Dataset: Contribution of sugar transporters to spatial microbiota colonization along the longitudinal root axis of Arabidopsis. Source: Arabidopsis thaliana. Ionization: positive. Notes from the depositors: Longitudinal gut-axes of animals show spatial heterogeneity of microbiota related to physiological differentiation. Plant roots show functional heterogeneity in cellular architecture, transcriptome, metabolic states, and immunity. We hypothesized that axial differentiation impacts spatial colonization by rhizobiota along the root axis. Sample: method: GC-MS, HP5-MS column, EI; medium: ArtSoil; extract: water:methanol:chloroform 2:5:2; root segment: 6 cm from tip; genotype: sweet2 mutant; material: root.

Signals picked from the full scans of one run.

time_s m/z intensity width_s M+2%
847 293.1 2.8e3 2 -
847 219.0 2.8e3 3 -
848 305.1 2.5e3 2 -
852 316.0 1.6e3 2 29
853 160.0 2.4e3 2 -
856 379.1 1.9e3 2 14
857 132.0 2.8e3 3 -
857 201.0 1.6e3 2 -
857 261.0 2.6e3 2 -
857 99.0 2.5e3 2 -
857 61.0 2.2e3 3 -
857 307.1 2.2e3 2 -
857 217.1 1.4e4 3 -
857 89.1 1.3e4 2 17
857 247.1 9.1e3 2 9
857 189.0 8.4e3 2 -
857 101.0 8.0e3 2 -
857 172.1 8.0e3 2 -
857 205.1 6.7e3 2 -
857 204.0 6.5e3 2 -
857 116.0 6.2e3 2 -
857 72.1 5.8e3 3 -
857 156.1 5.7e3 2 -
857 146.1 5.7e3 8 -
857 258.0 4.6e3 2 -
857 288.1 4.1e3 2 -
857 163.0 3.8e3 2 -
857 257.0 3.8e3 2 -
857 244.1 3.7e3 3 -
857 200.0 3.5e3 2 -
857 215.0 3.2e3 2 -
857 216.0 3.0e3 2 -
857 332.1 3.0e3 2 -
857 228.0 2.9e3 2 -
857 115.0 2.6e3 3 -
857 272.1 2.6e3 2 -
857 206.0 2.1e3 2 -
857 234.0 2.1e3 2 -
857 203.0 2.0e3 4 -
857 184.0 2.0e3 3 -
857 177.0 2.0e3 2 -
857 256.0 1.9e3 2 -
857 186.0 1.9e3 2 -
857 378.1 1.8e3 2 -
857 160.0 1.8e3 4 -
857 202.0 1.7e3 2 -
857 192.0 1.6e3 3 -
857 143.0 1.1e4 2 26
857 176.0 7.0e3 2 -
857 191.0 6.5e3 3 -
857 130.0 6.1e3 3 -
857 218.1 4.9e3 3 -
857 264.1 4.7e3 2 19
857 214.0 4.6e3 2 -
857 230.1 3.9e3 2 -
857 113.0 3.2e3 2 -
857 188.0 3.1e3 2 -
857 142.0 3.0e3 3 -
857 190.0 2.8e3 2 -
857 406.1 2.5e3 2 22
857 226.0 2.4e3 2 -
857 150.0 2.4e3 3 -
857 422.1 2.3e3 2 19
857 229.0 2.3e3 2 -
857 84.0 2.1e3 3 -
857 128.0 2.0e3 4 -
857 262.0 1.9e3 4 -
857 304.0 1.7e3 2 -
857 86.0 1.7e3 4 -
857 170.0 1.7e3 2 -
857 259.0 1.6e3 3 -
857 171.0 1.6e3 3 -
858 102.0 2.6e3 3 -
858 83.0 2.1e3 6 -
858 155.0 1.7e3 4 -
859 275.0 3.0e3 2 -
861 347.1 1.7e3 6 -
861 243.1 3.0e3 5 -
861 336.1 1.7e3 4 -
862 264.1 9.3e3 2 13
862 279.1 2.7e3 2 -
863 159.0 2.2e3 2 -
863 221.0 9.0e3 2 15
863 242.0 3.0e3 2 -
863 281.0 3.4e3 2 21
863 295.1 2.6e3 2 -
864 219.1 3.5e3 2 -
864 271.1 2.3e3 2 -
864 335.1 4.8e3 2 -
864 307.1 1.9e3 2 -
866 228.1 8.5e3 2 10
866 213.0 3.8e3 2 -
868 241.0 1.6e3 2 -
870 258.0 1.9e3 4 -
870 316.1 1.4e4 2 -
870 245.1 7.8e3 2 -
871 246.1 4.1e3 3 -
872 156.0 2.3e3 3 -
872 88.0 1.9e3 2 -
872 244.1 7.1e3 2 -
